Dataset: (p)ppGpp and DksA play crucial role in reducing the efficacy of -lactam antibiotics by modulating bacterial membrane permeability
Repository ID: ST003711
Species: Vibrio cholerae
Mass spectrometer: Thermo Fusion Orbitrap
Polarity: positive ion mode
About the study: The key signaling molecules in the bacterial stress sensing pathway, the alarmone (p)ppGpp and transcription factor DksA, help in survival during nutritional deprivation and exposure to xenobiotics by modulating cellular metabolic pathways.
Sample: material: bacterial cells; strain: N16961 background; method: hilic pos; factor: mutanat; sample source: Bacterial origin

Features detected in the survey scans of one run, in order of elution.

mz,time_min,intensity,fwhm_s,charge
205.0859,19.63,4.3e4,11,-
432.2381,19.63,4.1e4,9,1
371.3266,19.63,3.7e4,7,-
332.1493,19.63,3.6e4,9,-
473.2647,19.63,3.4e4,9,1
343.1540,19.63,3.2e4,9,-
169.1336,19.63,2.8e4,25,-
408.3684,19.63,2.7e4,9,-
163.0754,19.63,2.5e4,9,-
380.3371,19.63,2.4e4,11,-
458.3476,19.63,2.1e4,9,-
208.1696,19.63,2.1e4,11,-
360.1806,19.63,2.0e4,7,-
364.3422,19.63,1.8e4,14,-
428.3372,19.63,1.6e4,7,-
306.3003,19.63,1.5e4,23,-
210.1852,19.63,1.5e4,11,-
191.1040,19.63,1.4e4,44,-
331.1307,19.63,1.3e4,9,-
223.0964,19.63,1.2e4,14,-
237.1961,19.63,1.2e4,12,-
316.2847,19.63,1.0e4,11,-
272.2584,19.63,9.7e3,14,-
336.3260,19.63,9.1e3,11,-
98.0714,19.63,8.8e3,27,-
313.1436,19.63,8.7e3,16,-
290.2690,19.63,8.6e3,21,-
466.2931,19.63,8.4e3,12,-
321.2061,19.63,8.3e3,9,-
382.3316,19.63,7.5e3,9,-
347.3157,19.63,7.3e3,52,-
368.2199,19.63,7.0e3,11,-
351.3299,19.63,6.7e3,55,-
286.2378,19.63,6.5e3,137,-
394.3083,19.66,3.7e4,16,-
353.0786,19.66,3.2e4,11,-
315.1227,19.66,3.2e4,11,-
149.0598,19.66,3.1e4,9,-
307.1904,19.66,2.3e4,11,-
352.3211,19.66,2.2e4,9,-
701.0054,19.66,1.9e4,7,-
507.2279,19.66,1.8e4,7,-
318.2064,19.66,1.6e4,9,-
404.9556,19.66,1.6e4,9,-
381.1099,19.66,1.6e4,11,-
699.0064,19.66,1.5e4,7,-
253.9795,19.66,1.4e4,21,-
402.9556,19.66,1.4e4,11,-
300.2897,19.66,1.4e4,9,-
399.3583,19.66,1.4e4,9,-
320.3159,19.66,1.3e4,12,-
425.3051,19.66,9.4e3,7,-
322.1803,19.66,7.6e3,7,-
223.9691,19.66,7.3e3,7,-
303.2895,19.66,7.3e3,16,-
310.3105,19.66,6.9e3,20,-
410.3743,19.66,6.1e3,11,-
367.2381,19.69,5.1e4,12,1
384.3473,19.69,5.0e4,14,1
251.9811,19.69,3.8e4,14,-
409.2716,19.69,3.5e4,16,1
429.2403,19.69,3.4e4,14,1
388.3422,19.69,3.2e4,14,1
414.4055,19.69,3.1e4,16,1
125.1074,19.69,2.8e4,16,-
422.3032,19.69,2.7e4,14,1
442.4005,19.69,2.2e4,21,-
150.1125,19.69,1.5e4,80,-
362.9741,19.69,1.3e4,11,-
359.9834,19.69,1.1e4,18,-
449.3376,19.69,1.0e4,7,-
88.0217,19.69,1.0e4,7,-
399.3471,19.69,7.1e3,30,-
641.4446,19.69,6.4e3,12,-
134.0635,19.69,5.0e3,144,-
110.0714,19.69,4.3e3,20,-
416.3735,19.72,8.8e3,16,-
224.1070,19.72,6.8e3,9,-
235.1230,19.75,6.8e3,9,-
558.5857,19.75,4.6e3,11,-
741.4971,19.75,4.3e3,7,-
353.2224,19.78,4.6e4,14,1
344.2657,19.78,3.8e4,60,1
324.7405,19.78,1.6e4,101,-
170.1540,19.78,9.3e3,23,-
457.2717,19.78,9.2e3,36,-
308.7720,19.78,7.8e3,67,-
484.6529,19.78,5.4e3,69,-
531.4079,19.81,3.8e4,16,1
569.3639,19.81,1.6e4,16,-
444.4050,19.81,1.3e4,25,-
269.0995,19.81,8.6e3,20,-
463.3647,19.81,6.6e3,14,-
270.8287,19.81,4.7e3,37,-
442.6550,19.81,4.6e3,16,-
427.3784,19.84,1.4e4,32,-
447.3472,19.84,1.2e4,14,-
111.0918,19.84,8.8e3,39,-
445.3349,19.84,6.8e3,11,-
276.2535,19.84,6.4e3,12,-
169.0761,19.84,6.1e3,16,-
690.5069,19.84,5.6e3,20,-
483.2907,19.87,9.9e3,28,-
203.0811,19.87,7.9e3,64,-
203.0855,19.87,7.4e3,64,-
160.9014,19.90,5.1e4,245,-
139.1231,19.90,2.5e4,30,-
462.3613,19.90,2.0e4,21,-
237.2325,19.90,2.0e4,12,-
708.5115,19.90,9.3e3,18,1
226.1590,19.90,5.8e3,14,-
410.7204,19.90,5.5e3,62,-
460.6266,19.90,5.4e3,11,-
584.6094,19.90,5.2e3,32,-
284.7795,19.90,4.8e3,21,-
153.1387,19.93,1.8e4,28,-
209.2012,19.93,1.4e4,12,-
223.2169,19.93,1.4e4,12,-
326.7379,19.93,1.2e4,91,-
158.0965,19.93,5.2e3,37,-
291.7747,19.93,4.6e3,12,-
450.7206,19.93,4.6e3,48,-
122.0893,19.93,4.5e3,23,-
515.4130,19.96,5.1e4,21,1
288.2898,19.96,2.7e4,25,1
167.1543,19.96,1.7e4,25,-
537.3950,19.96,1.0e4,20,-
368.7225,19.96,5.9e3,78,-
538.1627,19.96,5.8e3,59,-
292.7979,19.96,5.5e3,60,-
274.2459,19.96,5.2e3,18,-
701.4097,19.99,3.0e4,21,1
573.4662,19.99,1.9e4,21,1
426.6943,19.99,7.7e3,96,-
424.6969,19.99,7.1e3,94,-
372.7462,19.99,6.4e3,51,-
352.7619,19.99,5.5e3,51,-
328.7356,19.99,5.0e3,76,-
286.7766,19.99,4.9e3,57,-
94.9297,20.02,4.4e4,186,-
274.2741,20.02,1.7e4,14,-
560.4709,20.02,1.2e4,21,1
172.8514,20.02,5.9e3,32,-
456.6316,20.02,4.5e3,60,-
400.6705,20.05,1.4e4,96,-
127.1231,20.05,6.8e3,89,-
364.7330,20.05,6.8e3,80,-
172.1526,20.05,4.9e3,23,-
115.0867,20.05,4.3e3,28,-
300.7534,20.08,1.3e4,98,-
228.8180,20.08,9.5e3,89,-
600.5201,20.08,8.7e3,23,1
402.6680,20.08,7.5e3,96,-
450.6164,20.08,5.7e3,101,-
528.5382,20.08,5.0e3,21,-
178.8734,20.11,3.1e4,108,-
684.2031,20.11,2.5e4,39,1
202.1801,20.11,2.4e4,60,-
384.6964,20.11,1.3e4,80,-
144.1383,20.11,1.1e4,53,-
360.7092,20.11,5.8e3,82,-
434.7466,20.11,4.8e3,16,-
318.8427,20.11,4.7e3,14,-
356.7723,20.11,4.7e3,9,-
568.5384,20.11,4.2e3,11,-
320.7222,20.13,9.1e3,80,-
146.1653,20.13,6.2e3,55,-
460.6264,20.13,5.7e3,57,-
388.7202,20.13,5.7e3,66,-
544.6558,20.13,5.2e3,36,-
310.3105,20.13,4.6e3,11,-
374.7438,20.13,4.3e3,18,-
376.6837,20.16,1.1e4,105,-
386.6939,20.16,7.0e3,106,-
380.7070,20.16,5.7e3,73,-
649.4808,20.16,5.7e3,25,-
560.5829,20.16,5.5e3,62,-
612.1819,20.16,5.0e3,14,-
636.4162,20.16,5.0e3,12,-
482.6556,20.16,4.8e3,25,-
518.5850,20.16,4.7e3,12,-
320.3160,20.16,4.2e3,14,-
152.8883,20.16,4.2e3,51,-
163.1230,20.19,1.3e4,21,-
168.8622,20.19,1.1e4,114,-
276.8316,20.19,5.1e3,44,-
282.2793,20.19,5.0e3,43,-
221.1384,20.19,5.0e3,11,-
221.1107,20.22,1.6e4,16,-
628.5512,20.22,1.3e4,23,-
394.6551,20.22,5.4e3,50,-
546.6532,20.22,5.0e3,64,-
434.3128,20.22,4.2e3,25,-
758.2218,20.25,2.8e4,39,1
244.2636,20.25,7.7e3,20,-
366.7306,20.25,5.7e3,75,-
244.7920,20.28,1.7e4,105,-
304.2999,20.28,1.3e4,16,-
698.2550,20.28,6.3e3,37,-
276.2536,20.28,5.4e3,64,-
